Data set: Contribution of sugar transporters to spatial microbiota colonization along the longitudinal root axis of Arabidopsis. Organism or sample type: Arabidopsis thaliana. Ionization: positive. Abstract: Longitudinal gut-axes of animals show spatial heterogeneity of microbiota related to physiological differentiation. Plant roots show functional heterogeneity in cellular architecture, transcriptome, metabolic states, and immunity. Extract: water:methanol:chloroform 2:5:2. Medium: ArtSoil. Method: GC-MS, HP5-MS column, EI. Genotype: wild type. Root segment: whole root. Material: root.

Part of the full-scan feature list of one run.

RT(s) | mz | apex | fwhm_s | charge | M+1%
1324 | 331.151 | 1.1e4 | 2 | - | -
1324 | 117.034 | 8.4e3 | 2 | 1 | 11
1324 | 103.055 | 8.0e3 | 2 | 1 | 13
1324 | 189.068 | 6.9e3 | 2 | 1 | 21
1324 | 157.065 | 6.8e3 | 2 | 1 | 16
1324 | 205.100 | 6.5e3 | 2 | - | -
1324 | 131.039 | 5.2e3 | 3 | - | -
1324 | 155.082 | 4.9e3 | 2 | 1 | 20
1324 | 229.103 | 4.7e3 | 2 | - | -
1324 | 332.154 | 4.1e3 | 2 | - | -
1324 | 245.108 | 3.9e3 | 2 | - | -
1324 | 305.137 | 3.7e3 | 3 | - | -
1324 | 450.204 | 3.3e3 | 5 | - | -
1324 | 89.040 | 2.9e3 | 2 | - | -
1325 | 204.096 | 1.3e4 | 3 | - | -
1325 | 133.013 | 1.0e4 | 11 | - | -
1325 | 231.088 | 4.2e3 | 2 | - | -
1325 | 143.052 | 3.7e3 | 2 | - | -
1325 | 403.034 | 2.8e3 | 7 | - | -
1327 | 327.026 | 8.1e3 | 2 | - | -
1327 | 192.993 | 4.0e3 | 5 | - | -
1327 | 225.039 | 3.2e3 | 8 | - | -
1328 | 327.020 | 8.2e3 | 1 | - | -
1328 | 192.996 | 3.3e3 | 4 | - | -
1330 | 133.014 | 7.0e3 | 28 | - | -
1330 | 328.028 | 2.7e3 | 2 | - | -
1331 | 403.031 | 2.7e3 | 2 | - | -
1332 | 343.026 | 3.7e3 | 3 | - | -
1332 | 217.094 | 8.6e3 | 2 | - | -
1332 | 218.108 | 6.1e3 | 2 | - | -
1332 | 331.056 | 5.0e3 | 2 | - | -
1332 | 467.455 | 4.0e3 | 2 | 1 | 42
1332 | 129.069 | 5.7e3 | 2 | - | -
1333 | 343.031 | 2.8e3 | 1 | - | -
1333 | 176.983 | 3.4e3 | 99 | - | -
1334 | 255.013 | 3.3e3 | 18 | - | -
1335 | 328.023 | 3.0e3 | 3 | - | -
1337 | 343.030 | 3.2e3 | 4 | - | -
1338 | 217.090 | 9.8e3 | 12 | - | -
1338 | 378.189 | 5.7e3 | 2 | - | -
1338 | 450.226 | 4.4e3 | 2 | 1 | 48
1340 | 328.023 | 3.1e3 | 3 | - | -
1341 | 327.022 | 8.9e3 | 11 | - | -
1342 | 217.087 | 6.2e3 | 4 | - | -
1342 | 329.027 | 2.9e3 | 29 | - | -
1344 | 346.081 | 3.0e3 | 86 | - | -
1345 | 328.029 | 2.8e3 | 4 | - | -
1347 | 343.027 | 3.6e3 | 14 | - | -
1347 | 328.023 | 2.8e3 | 4 | - | -
1347 | 255.013 | 3.3e3 | 19 | - | -
1348 | 217.086 | 5.1e3 | 2 | - | -
1349 | 331.058 | 5.4e3 | 74 | - | -
1349 | 225.037 | 2.9e3 | 3 | - | -
1351 | 217.095 | 8.8e3 | 3 | - | -
1351 | 361.161 | 6.0e3 | 2 | 1 | 35
1351 | 129.063 | 5.1e3 | 3 | - | -
1351 | 228.103 | 4.4e3 | 2 | - | -
1351 | 343.031 | 2.9e3 | 2 | - | -
1351 | 204.096 | 6.0e3 | 4 | - | -
1353 | 119.083 | 3.8e3 | 2 | 1 | 13
1353 | 133.057 | 4.8e3 | 2 | - | -
1354 | 192.994 | 4.0e3 | 6 | - | -
1354 | 255.011 | 3.1e3 | 4 | - | -
1354 | 328.029 | 3.0e3 | 1 | - | -
1356 | 328.021 | 3.1e3 | 4 | - | -
1357 | 264.077 | 2.9e3 | 2 | - | -
1357 | 406.076 | 2.7e3 | 146 | - | -
1357 | 243.119 | 3.3e3 | 2 | - | -
1358 | 361.161 | 1.2e4 | 3 | 1 | 38
1358 | 169.065 | 4.0e3 | 3 | 1 | 19
1358 | 271.111 | 3.1e3 | 3 | - | -
1358 | 328.027 | 2.9e3 | 3 | - | -
1358 | 217.091 | 1.3e4 | 3 | - | -
1358 | 129.063 | 4.5e3 | 5 | - | -
1358 | 191.086 | 3.7e3 | 6 | - | -
1358 | 218.099 | 3.5e3 | 5 | - | -
1358 | 130.064 | 6.6e3 | 2 | - | -
1358 | 155.058 | 6.0e3 | 2 | - | -
1358 | 156.064 | 4.2e3 | 2 | - | -
1360 | 131.034 | 3.8e3 | 10 | - | -
1361 | 254.015 | 4.7e3 | 4 | - | -
1362 | 328.028 | 3.0e3 | 2 | - | -
1362 | 326.963 | 4.3e3 | 2 | - | -
1363 | 327.026 | 8.9e3 | 2 | - | -
1364 | 192.993 | 4.0e3 | 7 | 1 | 22
1364 | 403.028 | 2.8e3 | 2 | - | -
1364 | 328.028 | 3.2e3 | 2 | - | -
1365 | 299.065 | 3.1e3 | 21 | - | -
1365 | 295.098 | 9.8e3 | 2 | - | -
1365 | 267.001 | 9.7e3 | 7 | - | -
1365 | 326.966 | 7.1e3 | 1 | - | -
1365 | 415.031 | 7.1e3 | 4 | 1 | 44
1365 | 343.020 | 6.4e3 | 4 | - | -
1365 | 400.984 | 4.4e3 | 3 | - | -
1365 | 225.039 | 3.6e3 | 127 | 1 | 24
1365 | 503.100 | 1.6e4 | 3 | 1 | 52
1365 | 369.115 | 6.1e3 | 2 | - | -
1365 | 324.983 | 5.8e3 | 118 | - | -
1365 | 207.156 | 3.5e3 | 94 | - | -
1365 | 296.099 | 3.4e3 | 2 | - | -
1365 | 281.194 | 3.0e3 | 3 | - | -
1365 | 269.027 | 2.7e3 | 2 | - | -
1365 | 399.001 | 2.8e3 | 4 | - | -
1366 | 248.984 | 4.8e3 | 136 | - | -
1366 | 192.996 | 3.9e3 | 2 | - | -
1367 | 329.028 | 3.0e3 | 2 | - | -
1367 | 69.068 | 2.9e3 | 3 | - | -
1368 | 129.068 | 3.3e3 | 7 | - | -
1369 | 343.024 | 4.1e3 | 3 | - | -
1369 | 328.026 | 3.4e3 | 3 | - | -
1370 | 131.036 | 3.2e3 | 3 | - | -
1370 | 131.034 | 3.3e3 | 23 | - | -
1371 | 156.004 | 3.3e3 | 72 | - | -
1371 | 217.092 | 5.2e3 | 19 | - | -
1372 | 327.024 | 8.9e3 | 2 | - | -
1372 | 470.387 | 3.2e3 | 2 | 1 | 35
1374 | 192.991 | 3.9e3 | 3 | - | -
1374 | 255.016 | 2.7e3 | 2 | - | -
1375 | 297.129 | 1.2e4 | 2 | 1 | 26
1375 | 327.022 | 8.5e3 | 5 | - | -
1377 | 328.028 | 3.3e3 | 6 | - | -
1379 | 482.386 | 8.4e3 | 2 | 1 | 46
1379 | 328.022 | 2.8e3 | 2 | - | -
1380 | 329.028 | 3.0e3 | 17 | - | -
1381 | 192.993 | 4.3e3 | 8 | - | -
1382 | 327.022 | 8.7e3 | 4 | - | -
1383 | 255.013 | 3.1e3 | 24 | - | -
1383 | 328.027 | 3.4e3 | 7 | - | -
1384 | 343.028 | 3.8e3 | 15 | - | -
1384 | 255.015 | 3.1e3 | 2 | - | -
1384 | 297.128 | 3.8e3 | 2 | - | -
1385 | 192.992 | 4.4e3 | 2 | 1 | 20
1386 | 255.013 | 3.3e3 | 7 | - | -
1387 | 403.035 | 2.9e3 | 6 | - | -
1389 | 192.993 | 4.2e3 | 10 | - | -
1390 | 147.109 | 1.3e4 | 2 | - | -
1390 | 91.052 | 1.3e4 | 2 | - | -
1390 | 109.099 | 1.0e4 | 2 | 1 | 13
1390 | 135.113 | 9.0e3 | 2 | - | -
1390 | 143.084 | 8.7e3 | 2 | - | -
1390 | 67.053 | 8.2e3 | 2 | 1 | 12
1390 | 163.145 | 7.9e3 | 2 | 1 | 15
1390 | 69.068 | 7.4e3 | 2 | - | -
1390 | 213.160 | 7.4e3 | 2 | - | -
1390 | 173.129 | 6.3e3 | 2 | - | -
1390 | 71.084 | 5.7e3 | 2 | - | -
1390 | 83.084 | 5.0e3 | 2 | - | -
1390 | 175.145 | 4.2e3 | 2 | - | -
1390 | 259.237 | 4.2e3 | 2 | - | -
1390 | 199.144 | 4.0e3 | 2 | - | -
1390 | 132.089 | 3.5e3 | 2 | - | -
1390 | 134.104 | 3.4e3 | 2 | - | -
1390 | 106.073 | 3.0e3 | 2 | - | -
1390 | 229.190 | 2.9e3 | 3 | - | -
1390 | 340.308 | 2.8e3 | 1 | - | -
1390 | 367.330 | 2.2e4 | 2 | 1 | 31
1390 | 145.099 | 1.7e4 | 2 | - | -
1390 | 95.084 | 1.7e4 | 2 | 1 | 15
1390 | 105.068 | 1.6e4 | 2 | - | -
1390 | 81.068 | 1.6e4 | 2 | 1 | 10
1390 | 121.099 | 1.5e4 | 2 | - | -
1390 | 119.083 | 1.5e4 | 2 | - | -
1390 | 107.083 | 1.4e4 | 2 | - | -
1390 | 255.206 | 1.3e4 | 2 | 1 | 23
1390 | 159.114 | 1.2e4 | 2 | - | -
1390 | 342.322 | 1.1e4 | 2 | - | -
1390 | 93.068 | 1.1e4 | 2 | - | -
1390 | 133.098 | 1.1e4 | 2 | - | -
1390 | 161.129 | 1.0e4 | 2 | - | -
1390 | 160.121 | 8.4e3 | 2 | - | -
1390 | 130.073 | 7.2e3 | 2 | - | -
1390 | 120.090 | 6.4e3 | 2 | - | -
1390 | 117.067 | 6.3e3 | 2 | - | -
1390 | 203.175 | 5.8e3 | 2 | 1 | 22
1390 | 217.190 | 5.4e3 | 2 | 1 | 25
1390 | 123.114 | 5.2e3 | 2 | 1 | 13
1390 | 155.085 | 5.0e3 | 2 | - | -
1390 | 157.097 | 4.9e3 | 2 | - | -
1390 | 146.104 | 4.7e3 | 2 | - | -
1390 | 189.160 | 4.2e3 | 2 | - | -
1390 | 341.312 | 3.9e3 | 2 | - | -
1390 | 215.175 | 3.7e3 | 2 | - | -
1390 | 201.159 | 3.7e3 | 2 | 1 | 23
1390 | 171.113 | 3.4e3 | 2 | - | -
1390 | 185.129 | 3.2e3 | 2 | - | -
1390 | 122.104 | 3.2e3 | 2 | - | -
1390 | 85.099 | 3.1e3 | 2 | - | -
1390 | 144.088 | 3.1e3 | 2 | - | -
1390 | 340.305 | 2.9e3 | 2 | - | -
1390 | 315.299 | 2.9e3 | 2 | - | -
1390 | 273.253 | 2.9e3 | 2 | - | -
1390 | 233.222 | 2.9e3 | 2 | - | -
1390 | 247.238 | 2.8e3 | 2 | 1 | 24
1390 | 115.053 | 2.8e3 | 3 | - | -
1390 | 162.135 | 2.7e3 | 2 | - | -
1390 | 131.081 | 9.6e3 | 2 | - | -
1390 | 261.253 | 8.1e3 | 2 | - | -
1390 | 457.379 | 7.6e3 | 2 | 1 | 40
1390 | 149.129 | 7.5e3 | 2 | - | -
1390 | 97.099 | 5.2e3 | 2 | 1 | 10
1390 | 148.119 | 4.0e3 | 2 | - | -
1390 | 177.161 | 3.8e3 | 2 | 1 | 22
1390 | 111.114 | 3.1e3 | 2 | - | -
1390 | 207.205 | 2.8e3 | 2 | - | -
1390 | 137.129 | 2.7e3 | 2 | 1 | 18
1390 | 289.283 | 2.7e3 | 2 | - | -
1390 | 187.145 | 2.7e3 | 2 | - | -
1391 | 403.036 | 3.0e3 | 23 | 1 | 38
1391 | 343.028 | 3.7e3 | 2 | - | -
1391 | 258.113 | 1.7e4 | 2 | 1 | 24
1391 | 257.106 | 1.2e4 | 2 | - | -
1391 | 159.065 | 6.2e3 | 2 | 1 | 18
1391 | 191.085 | 3.8e3 | 5 | - | -
1391 | 271.111 | 2.7e3 | 2 | 1 | 27
1392 | 217.098 | 1.1e4 | 2 | - | -
1392 | 232.111 | 8.1e3 | 2 | - | -
1392 | 361.162 | 7.2e3 | 2 | - | -
1392 | 218.103 | 3.2e3 | 4 | - | -
1392 | 362.161 | 2.9e3 | 2 | - | -
1392 | 243.100 | 5.1e3 | 3 | - | -
1392 | 118.996 | 3.1e3 | 86 | - | -
1393 | 217.095 | 7.6e3 | 3 | - | -
1393 | 328.027 | 3.2e3 | 5 | - | -
1395 | 255.014 | 3.3e3 | 6 | - | -
1396 | 269.037 | 2.7e3 | 18 | - | -
1397 | 343.025 | 3.5e3 | 3 | - | -
1399 | 217.093 | 4.8e3 | 4 | - | -
1399 | 218.108 | 3.0e3 | 2 | - | -
1400 | 327.022 | 9.0e3 | 18 | - | -
1401 | 344.243 | 8.5e3 | 2 | - | -
1401 | 139.145 | 5.0e3 | 2 | 1 | 14
1401 | 186.135 | 4.4e3 | 2 | - | -
1401 | 61.009 | 4.4e3 | 2 | - | -
1401 | 330.228 | 3.3e3 | 2 | - | -
1401 | 142.075 | 3.0e3 | 2 | - | -
1401 | 141.066 | 3.0e3 | 2 | - | -
1401 | 351.299 | 2.4e4 | 2 | - | -
1401 | 67.053 | 2.3e4 | 2 | 1 | 9
1401 | 143.084 | 2.0e4 | 2 | - | -
1401 | 173.129 | 2.0e4 | 2 | 1 | 22
1401 | 161.129 | 2.0e4 | 2 | 1 | 19
1401 | 121.098 | 2.0e4 | 2 | - | -
1401 | 97.099 | 1.9e4 | 2 | 1 | 11
1401 | 282.228 | 1.9e4 | 2 | - | -
1401 | 109.099 | 1.9e4 | 2 | - | -
1401 | 215.175 | 1.8e4 | 2 | 1 | 23
1401 | 354.321 | 1.8e4 | 2 | - | -
1401 | 157.098 | 1.8e4 | 2 | - | -
1401 | 135.113 | 1.6e4 | 2 | 1 | 14
1401 | 372.277 | 1.4e4 | 2 | 1 | 31
1401 | 469.377 | 1.4e4 | 2 | 1 | 39
1401 | 343.238 | 1.4e4 | 2 | - | -
1401 | 254.196 | 1.3e4 | 2 | - | -
1401 | 257.220 | 1.2e4 | 2 | 1 | 18
1401 | 271.237 | 1.2e4 | 2 | 1 | 23
1401 | 211.144 | 1.2e4 | 2 | - | -
1401 | 185.129 | 1.2e4 | 2 | - | -
1401 | 120.090 | 1.2e4 | 2 | - | -
1401 | 171.113 | 1.2e4 | 2 | - | -
1401 | 123.114 | 1.2e4 | 2 | 1 | 16
1401 | 352.303 | 1.1e4 | 2 | - | -
1401 | 281.219 | 1.1e4 | 2 | - | -
1401 | 227.175 | 1.0e4 | 2 | - | -
1401 | 149.129 | 1.0e4 | 2 | 1 | 15
1401 | 71.084 | 9.5e3 | 2 | 1 | 6
1401 | 239.175 | 9.1e3 | 2 | - | -
1401 | 201.160 | 9.0e3 | 2 | - | -
1401 | 228.182 | 9.0e3 | 2 | - | -
1401 | 187.144 | 9.0e3 | 2 | - | -
1401 | 283.234 | 8.9e3 | 2 | 1 | 27
1401 | 189.160 | 8.4e3 | 2 | 1 | 17
1401 | 169.099 | 8.2e3 | 2 | - | -
1401 | 197.128 | 7.6e3 | 2 | - | -
1401 | 229.189 | 7.3e3 | 2 | 1 | 24
1401 | 144.089 | 7.1e3 | 2 | - | -
1401 | 353.312 | 7.1e3 | 2 | - | -
1401 | 243.206 | 7.1e3 | 2 | 1 | 23
1401 | 132.089 | 6.9e3 | 2 | - | -
1401 | 240.181 | 6.6e3 | 2 | - | -
1401 | 295.236 | 6.5e3 | 2 | - | -
1401 | 225.159 | 6.3e3 | 2 | - | -
1401 | 106.073 | 6.3e3 | 2 | - | -
1401 | 309.252 | 6.1e3 | 2 | - | -
1401 | 163.145 | 5.9e3 | 2 | - | -
1401 | 212.151 | 5.9e3 | 2 | - | -
1401 | 94.074 | 5.6e3 | 2 | - | -
1401 | 345.250 | 5.6e3 | 2 | 1 | 32
1401 | 217.190 | 5.4e3 | 2 | 1 | 26
1401 | 115.053 | 5.3e3 | 2 | - | -
1401 | 92.058 | 5.0e3 | 2 | - | -
1401 | 183.113 | 4.8e3 | 2 | - | -
1401 | 226.166 | 4.7e3 | 2 | - | -
1401 | 273.252 | 4.6e3 | 2 | 1 | 25
1401 | 366.320 | 4.4e3 | 2 | 1 | 33
1401 | 122.104 | 4.3e3 | 2 | - | -
1401 | 386.293 | 4.1e3 | 2 | 1 | 32
1401 | 118.074 | 3.7e3 | 2 | - | -
1401 | 156.089 | 3.7e3 | 2 | - | -
1401 | 177.160 | 3.2e3 | 2 | - | -
1401 | 242.195 | 2.9e3 | 2 | - | -
1401 | 198.134 | 2.9e3 | 2 | - | -
1401 | 182.107 | 2.8e3 | 2 | - | -
1401 | 291.207 | 2.7e3 | 2 | 1 | 26
1401 | 327.297 | 2.7e3 | 2 | - | -
1401 | 131.082 | 2.4e4 | 2 | - | -
1401 | 199.144 | 1.6e4 | 2 | - | -
1401 | 117.067 | 1.5e4 | 2 | - | -
1401 | 160.119 | 1.1e4 | 2 | - | -
1401 | 158.105 | 1.0e4 | 2 | - | -
1401 | 155.085 | 9.7e3 | 2 | - | -
1401 | 146.104 | 9.6e3 | 2 | - | -
1401 | 241.190 | 9.1e3 | 2 | - | -
1401 | 267.206 | 9.1e3 | 2 | 1 | 29
1401 | 175.144 | 7.1e3 | 2 | 1 | 20
1401 | 214.165 | 6.9e3 | 2 | - | -
1401 | 137.130 | 6.2e3 | 2 | - | -
1401 | 108.089 | 5.6e3 | 2 | - | -
1401 | 96.090 | 5.5e3 | 2 | - | -
1401 | 296.244 | 5.3e3 | 2 | - | -
1401 | 342.230 | 5.1e3 | 2 | - | -
1401 | 172.120 | 5.0e3 | 2 | - | -
1401 | 217.093 | 4.7e3 | 7 | - | -
1401 | 200.150 | 4.4e3 | 2 | - | -
1401 | 203.175 | 3.9e3 | 2 | - | -
1401 | 110.104 | 3.9e3 | 2 | - | -
1401 | 371.269 | 3.8e3 | 2 | - | -
1401 | 196.123 | 3.7e3 | 2 | - | -
1401 | 80.056 | 3.7e3 | 2 | - | -
1401 | 365.312 | 3.5e3 | 2 | - | -
1401 | 103.053 | 3.3e3 | 3 | - | -
1401 | 188.149 | 3.3e3 | 2 | - | -
1401 | 128.059 | 3.1e3 | 2 | - | -
1401 | 329.027 | 3.1e3 | 25 | - | -
1401 | 151.144 | 3.1e3 | 2 | - | -
1401 | 331.236 | 3.1e3 | 2 | - | -
1401 | 65.037 | 3.0e3 | 2 | - | -
1401 | 111.114 | 2.8e3 | 2 | - | -
1401 | 269.034 | 2.7e3 | 2 | - | -
1401 | 330.232 | 3.3e3 | 2 | - | -
1402 | 343.028 | 3.6e3 | 3 | - | -
1402 | 328.025 | 3.2e3 | 1 | - | -
1402 | 192.995 | 3.8e3 | 2 | - | -
1405 | 343.025 | 3.6e3 | 3 | - | -
1409 | 328.024 | 3.1e3 | 2 | - | -
1411 | 393.154 | 2.1e4 | 2 | - | -
1411 | 450.202 | 1.4e4 | 2 | 1 | 39
1411 | 217.086 | 1.1e4 | 1 | - | -
1411 | 361.161 | 9.5e3 | 2 | 1 | 30
1411 | 394.157 | 8.9e3 | 2 | - | -
1411 | 321.116 | 8.6e3 | 2 | 1 | 27
1411 | 169.065 | 4.5e3 | 2 | 1 | 19
1411 | 232.086 | 4.3e3 | 2 | 1 | 22
1411 | 129.068 | 3.5e3 | 4 | - | -
1411 | 218.095 | 3.1e3 | 3 | - | -
1411 | 129.034 | 3.0e3 | 3 | - | -
1412 | 395.154 | 3.7e3 | 2 | 1 | 31
1412 | 343.029 | 3.5e3 | 5 | - | -
1412 | 243.117 | 3.3e3 | 3 | - | -
1412 | 271.111 | 3.0e3 | 2 | - | -
1412 | 192.992 | 4.0e3 | 10 | - | -
1412 | 191.085 | 3.0e3 | 5 | - | -
1412 | 343.023 | 5.0e3 | 5 | - | -
1413 | 415.030 | 5.6e3 | 5 | 1 | 42
1413 | 131.034 | 3.6e3 | 30 | - | -
1413 | 221.080 | 2.4e4 | 3 | 1 | 24
1413 | 503.098 | 1.1e4 | 3 | 1 | 50
1413 | 295.098 | 7.4e3 | 3 | 1 | 29
1413 | 369.114 | 4.3e3 | 3 | 1 | 39
1413 | 400.983 | 4.1e3 | 4 | 1 | 38
1413 | 327.013 | 9.2e3 | 2 | - | -
1414 | 255.016 | 2.8e3 | 2 | - | -
1414 | 403.031 | 2.9e3 | 5 | - | -
1415 | 329.026 | 3.0e3 | 4 | - | -
1415 | 327.021 | 9.1e3 | 28 | - | -
1417 | 346.081 | 2.9e3 | 13 | - | -
1419 | 343.026 | 3.7e3 | 6 | - | -
1420 | 192.994 | 3.9e3 | 2 | - | -
1422 | 255.013 | 3.5e3 | 45 | - | -
1423 | 118.996 | 3.0e3 | 6 | - | -
1424 | 328.026 | 3.1e3 | 15 | - | -
1424 | 482.386 | 5.2e3 | 2 | 1 | 46
1424 | 484.401 | 3.9e3 | 2 | - | -
1424 | 99.115 | 3.5e3 | 2 | - | -
1424 | 339.300 | 2.8e3 | 2 | - | -
1424 | 217.191 | 2.2e4 | 2 | 1 | 18
1424 | 203.176 | 2.0e4 | 2 | 1 | 19
1424 | 123.114 | 1.8e4 | 2 | 1 | 13
1424 | 146.105 | 1.7e4 | 2 | - | -
1424 | 155.085 | 1.7e4 | 2 | - | -
1424 | 175.145 | 1.7e4 | 3 | 1 | 19
1424 | 157.098 | 1.6e4 | 2 | - | -
1424 | 83.084 | 1.5e4 | 2 | 1 | 10
1424 | 215.175 | 1.5e4 | 2 | - | -
1424 | 77.035 | 1.5e4 | 3 | - | -
1424 | 97.099 | 1.5e4 | 2 | 1 | 9
1424 | 148.120 | 1.3e4 | 2 | - | -
1424 | 201.160 | 1.3e4 | 2 | 1 | 24
1424 | 199.145 | 1.3e4 | 2 | - | -
1424 | 171.114 | 1.2e4 | 2 | - | -
1424 | 354.322 | 1.1e4 | 2 | - | -
